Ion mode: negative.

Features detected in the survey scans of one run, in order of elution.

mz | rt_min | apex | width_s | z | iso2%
896.290 | 12.73 | 1.3e4 | 18 | 1 | -
893.786 | 12.76 | 2.0e5 | 15 | 1 | 12
918.675 | 12.76 | 1.5e5 | 21 | 1 | -
893.472 | 12.76 | 7.1e4 | 18 | 1 | 51
893.003 | 12.76 | 6.9e4 | 10 | 1 | 53
1026.656 | 12.76 | 6.6e4 | 18 | 1 | 20
894.065 | 12.76 | 5.8e4 | 18 | 1 | 29
894.134 | 12.76 | 5.6e4 | 18 | 1 | 32
894.202 | 12.76 | 5.1e4 | 18 | 3 | -
894.027 | 12.76 | 4.8e4 | 18 | 1 | -
894.304 | 12.76 | 4.3e4 | 18 | 1 | -
894.099 | 12.76 | 4.2e4 | 18 | 1 | 38
895.240 | 12.76 | 3.0e4 | 15 | 2 | -
920.815 | 12.76 | 3.0e4 | 10 | - | -
896.576 | 12.76 | 1.2e4 | 18 | 3 | -
896.428 | 12.76 | 1.1e4 | 15 | 3 | -
896.472 | 12.76 | 1.1e4 | 15 | 2 | -
705.563 | 12.78 | 7.1e4 | 25 | - | -
894.446 | 12.78 | 4.6e4 | 18 | 3 | -
894.376 | 12.78 | 4.0e4 | 16 | 1 | 29
729.707 | 12.78 | 3.2e4 | 18 | - | -
579.517 | 12.78 | 1.7e4 | 13 | - | -
729.483 | 12.78 | 1.1e4 | 18 | 2 | -
580.524 | 12.78 | 1.1e4 | 13 | - | -
893.538 | 12.81 | 6.7e4 | 20 | - | -
391.227 | 12.81 | 4.9e4 | 43 | 1 | -
799.803 | 12.81 | 2.7e4 | 8 | - | -
895.274 | 12.81 | 2.2e4 | 21 | - | -
898.661 | 12.81 | 1.7e4 | 30 | - | -
729.451 | 12.81 | 1.6e4 | 20 | 2 | -
730.409 | 12.81 | 1.6e4 | 11 | - | -
464.316 | 12.81 | 1.5e4 | 31 | - | -
810.568 | 12.81 | 1.2e4 | 15 | - | -
728.733 | 12.84 | 2.0e5 | 13 | 1 | -
728.639 | 12.84 | 2.0e5 | 13 | 1 | 8
728.768 | 12.84 | 4.4e4 | 15 | 1 | 17
778.658 | 12.84 | 4.2e4 | 15 | 1 | -
778.694 | 12.84 | 3.7e4 | 12 | 1 | -
828.490 | 12.84 | 2.7e4 | 16 | 1 | -
849.648 | 12.84 | 2.5e4 | 36 | 1 | -
729.833 | 12.84 | 1.8e4 | 16 | 2 | -
729.866 | 12.84 | 1.4e4 | 15 | 2 | -
778.759 | 12.84 | 1.3e4 | 12 | - | -
729.928 | 12.84 | 1.3e4 | 13 | 1 | -
893.229 | 12.84 | 1.2e4 | 10 | - | -
729.105 | 12.84 | 1.2e4 | 13 | - | -
729.139 | 12.84 | 1.2e4 | 16 | 1 | -
778.791 | 12.84 | 1.1e4 | 12 | - | -
331.265 | 12.84 | 1.1e4 | 47 | - | -
786.651 | 12.87 | 1.5e5 | 15 | 1 | 15
865.613 | 12.87 | 1.4e5 | 15 | 1 | 21
894.821 | 12.87 | 4.3e4 | 7 | - | -
898.579 | 12.87 | 2.4e4 | 29 | 1 | 28
728.831 | 12.87 | 2.0e4 | 18 | 3 | -
729.392 | 12.87 | 1.7e4 | 16 | 2 | -
729.044 | 12.87 | 1.1e4 | 12 | - | -
926.564 | 12.89 | 1.4e4 | 33 | 1 | -
958.635 | 12.92 | 7.0e4 | 20 | 1 | 29
861.697 | 12.92 | 3.5e4 | 15 | - | -
799.092 | 12.92 | 3.4e4 | 7 | - | -
930.603 | 12.92 | 1.8e4 | 18 | 1 | -
916.587 | 12.92 | 1.4e4 | 16 | 1 | -
918.629 | 12.92 | 1.3e4 | 7 | - | -
862.775 | 12.92 | 1.1e4 | 8 | - | -
824.816 | 12.95 | 2.8e4 | 7 | - | -
754.692 | 12.95 | 2.8e4 | 13 | 1 | -
754.722 | 12.95 | 1.8e4 | 13 | - | -
754.756 | 12.95 | 1.0e4 | 11 | - | -
802.583 | 13.00 | 9.0e4 | 16 | 1 | -
825.822 | 13.03 | 3.6e4 | 10 | - | -
860.771 | 13.06 | 1.5e4 | 16 | - | -
799.187 | 13.08 | 9.2e4 | 20 | - | -
798.157 | 13.08 | 2.7e4 | 15 | - | -
803.054 | 13.08 | 2.1e4 | 20 | 1 | 27
803.663 | 13.08 | 1.9e4 | 18 | - | -
906.751 | 13.08 | 1.3e4 | 10 | - | -
827.056 | 13.08 | 1.0e4 | 15 | 3 | -
800.047 | 13.11 | 2.1e5 | 17 | 2 | -
799.453 | 13.11 | 1.8e5 | 18 | 1 | 29
799.288 | 13.11 | 1.6e5 | 18 | 1 | -
799.254 | 13.11 | 1.6e5 | 16 | 3 | -
799.217 | 13.11 | 1.5e5 | 20 | - | -
801.266 | 13.11 | 1.2e5 | 15 | - | -
800.385 | 13.11 | 1.1e5 | 18 | 1 | 15
800.907 | 13.11 | 1.0e5 | 16 | - | -
800.182 | 13.11 | 9.5e4 | 17 | 3 | -
801.216 | 13.11 | 9.4e4 | 16 | 2 | -
801.082 | 13.11 | 8.8e4 | 20 | 2 | -
801.154 | 13.11 | 8.5e4 | 21 | 1 | 14
801.182 | 13.11 | 7.2e4 | 12 | 1 | 16
802.319 | 13.11 | 2.3e4 | 21 | 1 | 25
825.054 | 13.11 | 2.0e4 | 20 | 3 | -
802.284 | 13.11 | 1.8e4 | 18 | 1 | -
826.318 | 13.11 | 1.6e4 | 15 | 1 | -
858.725 | 13.11 | 1.4e4 | 10 | 1 | -
803.221 | 13.11 | 1.3e4 | 20 | 2 | -
862.743 | 13.11 | 1.1e4 | 25 | - | -
827.155 | 13.11 | 1.0e4 | 15 | - | -
859.770 | 13.11 | 1.0e4 | 18 | - | -
799.352 | 13.14 | 1.9e5 | 18 | 1 | 35
800.019 | 13.14 | 1.8e5 | 13 | 2 | -
800.082 | 13.14 | 1.7e5 | 15 | 3 | -
800.153 | 13.14 | 1.6e5 | 20 | 3 | -
800.215 | 13.14 | 1.6e5 | 16 | 3 | -
800.873 | 13.14 | 1.4e5 | 16 | - | -
801.043 | 13.14 | 1.2e5 | 16 | - | -
800.255 | 13.14 | 1.2e5 | 15 | 3 | -
800.316 | 13.14 | 1.2e5 | 15 | - | -
801.006 | 13.14 | 6.3e4 | 20 | 1 | -
801.487 | 13.14 | 4.1e4 | 20 | 3 | -
801.520 | 13.14 | 3.9e4 | 20 | 2 | -
798.348 | 13.14 | 3.1e4 | 18 | - | -
802.950 | 13.14 | 2.4e4 | 16 | 1 | -
802.990 | 13.14 | 2.1e4 | 20 | 1 | 24
802.256 | 13.14 | 2.1e4 | 20 | 1 | 33
797.595 | 13.14 | 2.0e4 | 20 | - | -
825.180 | 13.14 | 1.9e4 | 15 | 3 | -
826.119 | 13.14 | 1.9e4 | 17 | 3 | -
825.117 | 13.14 | 1.5e4 | 13 | 3 | -
826.250 | 13.14 | 1.5e4 | 18 | 3 | -
826.086 | 13.14 | 1.5e4 | 18 | 3 | -
798.197 | 13.14 | 1.4e4 | 20 | - | -
825.149 | 13.14 | 1.3e4 | 16 | 3 | -
803.359 | 13.14 | 1.3e4 | 18 | 2 | -
827.090 | 13.14 | 1.2e4 | 16 | - | -
798.039 | 13.14 | 1.2e4 | 16 | - | -
824.787 | 13.17 | 1.0e5 | 21 | 1 | -
644.602 | 13.17 | 6.2e4 | 23 | 1 | -
740.601 | 13.17 | 3.8e4 | 17 | - | -
714.584 | 13.17 | 3.8e4 | 20 | - | -
826.017 | 13.17 | 2.6e4 | 18 | 2 | -
826.054 | 13.17 | 2.4e4 | 17 | 2 | -
825.988 | 13.17 | 2.3e4 | 18 | 2 | -
726.585 | 13.17 | 2.0e4 | 21 | 1 | -
826.152 | 13.17 | 1.9e4 | 18 | 3 | -
826.184 | 13.17 | 1.9e4 | 18 | 3 | -
825.212 | 13.17 | 1.7e4 | 12 | 3 | -
797.744 | 13.17 | 1.7e4 | 13 | - | -
826.352 | 13.17 | 1.4e4 | 16 | 2 | -
826.991 | 13.17 | 1.4e4 | 15 | 3 | -
827.780 | 13.17 | 1.2e4 | 21 | - | -
797.659 | 13.19 | 1.0e5 | 18 | - | -
825.244 | 13.19 | 2.2e4 | 17 | 3 | -
796.591 | 13.19 | 1.9e4 | 15 | - | -
826.386 | 13.19 | 1.6e4 | 16 | 2 | -
884.688 | 13.22 | 9.9e4 | 23 | 1 | -
771.644 | 13.22 | 9.8e4 | 17 | - | -
847.684 | 13.22 | 1.6e4 | 26 | - | -
806.638 | 13.22 | 1.1e4 | 26 | - | -
778.580 | 13.25 | 2.2e5 | 10 | 1 | -
887.663 | 13.25 | 2.1e5 | 10 | 1 | -
834.628 | 13.25 | 1.0e5 | 12 | 1 | 48
822.607 | 13.25 | 7.7e4 | 10 | 1 | -
922.671 | 13.25 | 5.8e4 | 10 | 1 | 25
830.678 | 13.25 | 5.3e4 | 13 | 1 | 21
770.645 | 13.25 | 5.2e4 | 10 | - | -
769.628 | 13.25 | 4.5e4 | 10 | - | -
616.571 | 13.25 | 3.5e4 | 15 | 1 | -
662.613 | 13.25 | 3.4e4 | 18 | 1 | -
891.662 | 13.25 | 3.3e4 | 18 | - | -
894.637 | 13.25 | 1.9e4 | 8 | - | -
600.576 | 13.25 | 1.8e4 | 28 | 1 | -
984.651 | 13.25 | 1.3e4 | 7 | - | -
161.045 | 13.25 | 1.1e4 | 12 | - | -
780.595 | 13.28 | 1.9e5 | 17 | 1 | -
874.662 | 13.28 | 1.6e5 | 12 | - | -
355.323 | 13.28 | 1.1e5 | 18 | 1 | -
588.576 | 13.28 | 7.5e4 | 17 | 1 | -
900.678 | 13.28 | 5.2e4 | 10 | 1 | -
221.067 | 13.28 | 4.0e4 | 17 | - | -
844.613 | 13.28 | 2.9e4 | 10 | - | -
703.542 | 13.28 | 2.7e4 | 12 | - | -
715.573 | 13.28 | 2.5e4 | 8 | - | -
699.582 | 13.28 | 2.5e4 | 7 | - | -
700.573 | 13.28 | 2.4e4 | 20 | 1 | -
820.634 | 13.28 | 2.3e4 | 25 | - | -
741.601 | 13.28 | 2.1e4 | 21 | - | -
678.608 | 13.28 | 2.0e4 | 10 | - | -
381.339 | 13.28 | 1.9e4 | 18 | - | -
832.616 | 13.28 | 1.9e4 | 8 | - | -
396.349 | 13.28 | 1.5e4 | 8 | - | -
445.274 | 13.28 | 1.1e4 | 10 | - | -
354.341 | 13.28 | 1.1e4 | 7 | - | -
804.598 | 13.31 | 1.1e5 | 12 | 1 | -
850.683 | 13.31 | 1.0e5 | 8 | 1 | -
771.597 | 13.31 | 7.4e4 | 10 | - | -
818.633 | 13.31 | 3.5e4 | 7 | - | -
877.615 | 13.31 | 3.5e4 | 8 | 1 | -
713.554 | 13.31 | 3.2e4 | 12 | - | -
884.644 | 13.31 | 3.0e4 | 8 | 1 | -
935.799 | 13.31 | 2.7e4 | 7 | - | -
701.517 | 13.31 | 2.3e4 | 13 | - | -
870.629 | 13.31 | 2.2e4 | 10 | - | -
353.344 | 13.31 | 1.4e4 | 8 | - | -
116.928 | 13.31 | 1.4e4 | 10 | - | -
315.042 | 13.31 | 1.4e4 | 7 | - | -
689.552 | 13.31 | 1.3e4 | 7 | - | -
673.485 | 13.31 | 1.1e4 | 7 | - | -
781.647 | 13.31 | 1.1e4 | 13 | - | -
810.727 | 13.33 | 8.8e4 | 8 | - | -
782.935 | 13.33 | 8.3e4 | 7 | 1 | -
808.956 | 13.33 | 8.0e4 | 7 | 1 | -
809.445 | 13.33 | 6.4e4 | 8 | 1 | 20
716.565 | 13.33 | 6.2e4 | 10 | 1 | -
809.411 | 13.33 | 6.0e4 | 8 | 1 | -
809.545 | 13.33 | 5.7e4 | 8 | 2 | -
783.478 | 13.33 | 5.6e4 | 8 | 2 | -
772.644 | 13.33 | 5.4e4 | 23 | - | -
783.383 | 13.33 | 5.2e4 | 8 | 1 | -
783.416 | 13.33 | 5.1e4 | 8 | - | -
809.238 | 13.33 | 5.0e4 | 8 | 3 | -
809.377 | 13.33 | 5.0e4 | 8 | 1 | -
783.449 | 13.33 | 4.7e4 | 8 | - | -
960.684 | 13.33 | 4.6e4 | 8 | 1 | -
809.478 | 13.33 | 4.5e4 | 8 | 1 | -
783.350 | 13.33 | 4.5e4 | 8 | - | -
809.278 | 13.33 | 4.3e4 | 8 | 3 | -
784.576 | 13.33 | 4.0e4 | 8 | - | -
809.345 | 13.33 | 4.0e4 | 8 | 1 | -
783.286 | 13.33 | 3.9e4 | 8 | - | -
809.313 | 13.33 | 3.8e4 | 10 | 1 | -
810.179 | 13.33 | 3.7e4 | 8 | 3 | -
772.668 | 13.33 | 3.7e4 | 7 | - | -
783.252 | 13.33 | 3.6e4 | 8 | 3 | -
810.244 | 13.33 | 3.6e4 | 8 | 3 | -
784.808 | 13.33 | 3.5e4 | 12 | - | -
810.112 | 13.33 | 3.5e4 | 8 | 3 | -
810.144 | 13.33 | 3.4e4 | 8 | 3 | -
784.100 | 13.33 | 3.3e4 | 8 | 2 | -
809.181 | 13.33 | 3.3e4 | 8 | 3 | -
784.001 | 13.33 | 3.3e4 | 8 | 1 | -
783.217 | 13.33 | 3.0e4 | 8 | - | -
784.133 | 13.33 | 2.9e4 | 7 | - | -
810.280 | 13.33 | 2.8e4 | 8 | 3 | -
784.199 | 13.33 | 2.7e4 | 7 | 3 | -
784.069 | 13.33 | 2.7e4 | 7 | 3 | -
809.119 | 13.33 | 2.5e4 | 8 | - | -
783.189 | 13.33 | 2.4e4 | 8 | 3 | -
810.211 | 13.33 | 2.4e4 | 8 | 3 | -
811.015 | 13.33 | 2.0e4 | 7 | - | -
783.123 | 13.33 | 1.8e4 | 7 | - | -
854.680 | 13.33 | 1.5e4 | 7 | - | -
811.619 | 13.33 | 1.3e4 | 10 | - | -
780.641 | 13.33 | 1.2e4 | 40 | - | -
811.552 | 13.33 | 1.2e4 | 10 | 3 | -
742.581 | 13.36 | 2.2e5 | 10 | - | -
786.663 | 13.36 | 7.2e4 | 10 | - | -
810.011 | 13.36 | 6.9e4 | 7 | 2 | -
801.991 | 13.36 | 6.2e4 | 13 | 3 | -
810.080 | 13.36 | 2.8e4 | 8 | 3 | -
808.991 | 13.36 | 2.4e4 | 8 | - | -
809.147 | 13.36 | 1.7e4 | 7 | - | -
803.635 | 13.39 | 1.7e5 | 10 | 1 | 13
802.058 | 13.39 | 1.6e5 | 8 | 1 | 13
283.265 | 13.39 | 1.4e5 | 13 | 1 | -
801.402 | 13.39 | 1.3e5 | 8 | 1 | 20
802.130 | 13.39 | 1.3e5 | 8 | 1 | 13
798.608 | 13.39 | 1.3e5 | 7 | 1 | -
801.368 | 13.39 | 1.2e5 | 8 | 1 | 27
802.170 | 13.39 | 1.1e5 | 8 | 3 | -
773.659 | 13.39 | 1.0e5 | 8 | 1 | -
802.232 | 13.39 | 9.7e4 | 8 | 3 | -
801.304 | 13.39 | 9.3e4 | 8 | 1 | 37
802.537 | 13.39 | 9.1e4 | 8 | 1 | -
802.470 | 13.39 | 8.0e4 | 8 | 1 | -
847.694 | 13.39 | 7.8e4 | 7 | 1 | -
801.169 | 13.39 | 7.1e4 | 7 | 3 | -
802.272 | 13.39 | 6.7e4 | 8 | 3 | -
802.892 | 13.39 | 6.2e4 | 8 | 3 | -
803.101 | 13.39 | 5.4e4 | 8 | 1 | -
803.171 | 13.39 | 5.0e4 | 8 | - | -
836.645 | 13.39 | 4.5e4 | 8 | 1 | -
803.272 | 13.39 | 4.4e4 | 8 | 2 | -
803.028 | 13.39 | 3.7e4 | 7 | 3 | -
769.605 | 13.39 | 3.4e4 | 10 | - | -
477.345 | 13.39 | 3.3e4 | 8 | - | -
803.871 | 13.39 | 2.8e4 | 7 | - | -
803.504 | 13.39 | 2.3e4 | 7 | 3 | -
804.038 | 13.39 | 2.0e4 | 7 | - | -
804.338 | 13.39 | 1.5e4 | 7 | - | -
804.274 | 13.39 | 1.4e4 | 7 | - | -
802.000 | 13.42 | 1.9e5 | 13 | 1 | 12
801.436 | 13.42 | 1.2e5 | 10 | 1 | 27
801.337 | 13.42 | 1.1e5 | 8 | 1 | 31
801.233 | 13.42 | 9.5e4 | 8 | - | -
921.674 | 13.42 | 7.0e4 | 7 | - | -
716.600 | 13.42 | 4.2e4 | 8 | 1 | -
768.596 | 13.42 | 4.1e4 | 12 | - | -
803.202 | 13.42 | 3.7e4 | 7 | - | -
702.585 | 13.42 | 2.0e4 | 7 | - | -
179.056 | 13.42 | 1.1e4 | 7 | - | -
802.097 | 13.44 | 6.1e4 | 10 | 3 | -
802.824 | 13.44 | 5.0e4 | 15 | 2 | -
811.518 | 13.44 | 1.4e4 | 10 | - | -
813.409 | 13.47 | 2.1e5 | 10 | 1 | 20
814.108 | 13.47 | 2.0e5 | 8 | 2 | -
813.343 | 13.47 | 1.9e5 | 8 | 1 | 31
813.476 | 13.47 | 1.8e5 | 8 | 1 | 23
814.071 | 13.47 | 1.8e5 | 8 | 1 | 14
814.178 | 13.47 | 1.6e5 | 8 | 3 | -
814.548 | 13.47 | 1.6e5 | 8 | 3 | -
813.173 | 13.47 | 1.5e5 | 8 | 3 | -
813.310 | 13.47 | 1.5e5 | 8 | 1 | 40
813.275 | 13.47 | 1.4e5 | 10 | 3 | -
813.237 | 13.47 | 1.4e5 | 12 | - | -
814.242 | 13.47 | 1.3e5 | 8 | 1 | 21
638.612 | 13.47 | 1.1e5 | 13 | 1 | -
814.279 | 13.47 | 1.1e5 | 8 | 3 | -
814.378 | 13.47 | 1.0e5 | 10 | 1 | -
813.209 | 13.47 | 9.6e4 | 10 | 1 | 72
815.117 | 13.47 | 8.5e4 | 8 | 2 | -
814.582 | 13.47 | 8.1e4 | 12 | 3 | -
728.600 | 13.47 | 6.6e4 | 20 | 1 | -
815.051 | 13.47 | 6.2e4 | 8 | 3 | -
815.825 | 13.47 | 5.9e4 | 10 | 1 | -
815.861 | 13.47 | 5.3e4 | 10 | - | -
815.991 | 13.47 | 4.7e4 | 10 | 2 | -
815.586 | 13.47 | 3.4e4 | 12 | 3 | -
816.127 | 13.47 | 3.0e4 | 10 | 3 | -
816.188 | 13.47 | 2.8e4 | 10 | - | -
818.689 | 13.47 | 2.7e4 | 12 | - | -
802.201 | 13.47 | 2.4e4 | 10 | - | -
904.679 | 13.47 | 2.4e4 | 8 | - | -
811.756 | 13.47 | 2.0e4 | 12 | 2 | -
811.987 | 13.47 | 1.6e4 | 12 | - | -
898.705 | 13.47 | 1.3e4 | 7 | - | -
614.592 | 13.47 | 1.2e4 | 20 | - | -
650.613 | 13.50 | 9.2e4 | 10 | 1 | -
816.536 | 13.50 | 3.3e4 | 10 | 2 | -
714.583 | 13.50 | 2.9e4 | 10 | 1 | -
369.339 | 13.50 | 2.3e4 | 12 | - | -
972.651 | 13.50 | 2.1e4 | 8 | 1 | -
816.320 | 13.50 | 2.0e4 | 10 | 2 | -
761.630 | 13.50 | 1.9e4 | 8 | - | -
892.726 | 13.50 | 1.4e4 | 7 | - | -
910.644 | 13.50 | 1.4e4 | 7 | - | -
698.634 | 13.50 | 1.1e4 | 7 | - | -
921.642 | 13.53 | 2.0e5 | 7 | 1 | 24
920.684 | 13.53 | 1.7e5 | 13 | 1 | -
784.719 | 13.53 | 1.3e5 | 7 | 1 | -
846.634 | 13.53 | 1.2e5 | 8 | - | -
806.612 | 13.53 | 1.2e5 | 10 | 1 | 25
947.658 | 13.53 | 1.0e5 | 8 | 1 | 32
848.648 | 13.53 | 9.5e4 | 7 | 1 | 29
606.586 | 13.53 | 9.2e4 | 8 | 1 | -
311.297 | 13.53 | 8.8e4 | 8 | - | -
872.769 | 13.53 | 8.0e4 | 12 | 1 | -
255.234 | 13.53 | 7.0e4 | 8 | - | -
898.660 | 13.53 | 5.0e4 | 8 | 1 | -
708.601 | 13.53 | 4.3e4 | 8 | - | -
367.359 | 13.53 | 3.9e4 | 8 | - | -
873.797 | 13.53 | 3.8e4 | 12 | - | -
666.609 | 13.53 | 3.2e4 | 7 | - | -
834.656 | 13.53 | 3.2e4 | 10 | 1 | -
873.550 | 13.53 | 2.8e4 | 7 | - | -
788.550 | 13.53 | 2.4e4 | 10 | - | -
470.369 | 13.53 | 1.3e4 | 8 | - | -
756.767 | 13.55 | 1.9e5 | 5 | - | -
756.672 | 13.55 | 1.7e5 | 5 | - | -
893.645 | 13.55 | 6.7e4 | 7 | - | -
634.612 | 13.55 | 5.1e4 | 12 | 1 | -
734.611 | 13.55 | 3.0e4 | 7 | - | -
797.600 | 13.55 | 2.8e4 | 5 | - | -
309.281 | 13.55 | 2.4e4 | 8 | - | -
731.626 | 13.55 | 2.3e4 | 8 | - | -
832.647 | 13.55 | 2.1e4 | 12 | - | -
826.221 | 13.61 | 2.6e4 | 8 | - | -
827.296 | 13.64 | 2.1e5 | 12 | 1 | -
828.266 | 13.64 | 2.1e5 | 12 | 1 | -
827.331 | 13.64 | 1.7e5 | 13 | - | -
828.476 | 13.64 | 1.5e5 | 13 | 3 | -
828.335 | 13.64 | 1.5e5 | 10 | 1 | -
828.234 | 13.64 | 1.4e5 | 8 | 3 | -
829.112 | 13.64 | 1.3e5 | 12 | - | -
829.040 | 13.64 | 1.3e5 | 15 | 3 | -
829.906 | 13.64 | 7.5e4 | 8 | - | -
986.667 | 13.64 | 2.0e4 | 12 | 1 | -
832.390 | 13.64 | 1.1e4 | 10 | - | -
828.404 | 13.67 | 1.5e5 | 13 | 1 | -
829.210 | 13.67 | 1.4e5 | 13 | - | -
829.077 | 13.67 | 1.1e5 | 13 | 1 | -
742.617 | 13.67 | 8.2e4 | 12 | 1 | -
829.624 | 13.67 | 6.3e4 | 12 | - | -
680.624 | 13.67 | 2.9e4 | 22 | 1 | -
853.793 | 13.67 | 2.0e4 | 8 | - | -
1044.783 | 13.67 | 1.6e4 | 7 | - | -
647.671 | 13.67 | 1.5e4 | 8 | - | -
337.349 | 13.67 | 1.4e4 | 8 | - | -
620.602 | 13.69 | 8.7e4 | 12 | 1 | -
907.660 | 13.69 | 6.5e4 | 13 | 1 | -
811.590 | 13.69 | 4.5e4 | 12 | 2 | -
888.807 | 13.69 | 1.5e4 | 7 | - | -
829.980 | 13.72 | 1.1e5 | 13 | 1 | 18
829.549 | 13.72 | 7.0e4 | 13 | 2 | -
830.181 | 13.72 | 6.5e4 | 15 | 1 | -
830.147 | 13.72 | 6.1e4 | 15 | 3 | -
829.250 | 13.72 | 5.8e4 | 13 | 3 | -
744.599 | 13.72 | 5.6e4 | 15 | 1 | 38
830.351 | 13.72 | 4.4e4 | 15 | 2 | -
830.914 | 13.72 | 4.1e4 | 15 | 1 | 22
